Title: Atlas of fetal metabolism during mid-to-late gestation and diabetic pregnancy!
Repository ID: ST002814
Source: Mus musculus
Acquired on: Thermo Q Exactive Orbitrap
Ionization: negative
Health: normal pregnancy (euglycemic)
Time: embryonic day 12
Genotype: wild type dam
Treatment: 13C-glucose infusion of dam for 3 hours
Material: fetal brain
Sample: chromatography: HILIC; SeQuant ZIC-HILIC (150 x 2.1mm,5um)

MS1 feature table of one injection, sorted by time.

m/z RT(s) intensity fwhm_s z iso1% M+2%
213.148 1370 9.0e3 187 - - -
207.049 1370 8.8e3 62 - - -
194.904 1373 1.6e5 23 - - -
235.120 1373 6.5e4 23 - - -
292.190 1373 4.1e4 23 - - -
117.927 1373 2.9e4 23 - - -
316.906 1373 2.7e4 16 - - -
195.904 1373 2.6e4 20 - - -
143.914 1373 2.5e4 23 - - -
182.996 1373 2.3e4 87 - - -
221.153 1373 2.2e4 23 - - -
361.258 1373 1.8e4 23 - - -
308.056 1373 1.6e4 184 - - -
276.195 1373 1.3e4 16 - - -
234.148 1373 1.3e4 20 - - -
114.932 1373 1.2e4 13 - - -
128.070 1373 1.2e4 254 - - -
94.968 1373 1.1e4 45 - - -
286.012 1373 1.1e4 176 - - -
315.884 1373 9.9e3 131 - - -
182.927 1373 9.4e3 23 - - -
251.039 1373 9.4e3 90 - - -
328.923 1376 1.3e5 41 1 17 10
490.871 1376 1.2e5 20 - - -
492.869 1376 9.9e4 20 - - -
406.900 1376 7.0e4 34 1 18 -
189.130 1376 6.7e4 20 - - -
312.010 1376 6.6e4 44 - - -
488.875 1376 5.8e4 20 - - -
494.866 1376 4.1e4 20 - - -
173.956 1376 3.4e4 34 - - -
318.903 1376 3.0e4 20 - - -
134.971 1376 2.0e4 97 - - -
207.010 1376 1.9e4 23 - - -
299.258 1376 1.9e4 23 - - -
166.045 1376 1.7e4 118 - - -
428.871 1376 1.7e4 17 - - -
166.047 1376 1.5e4 20 - - -
148.951 1376 1.5e4 20 - - -
248.164 1376 1.4e4 17 - - -
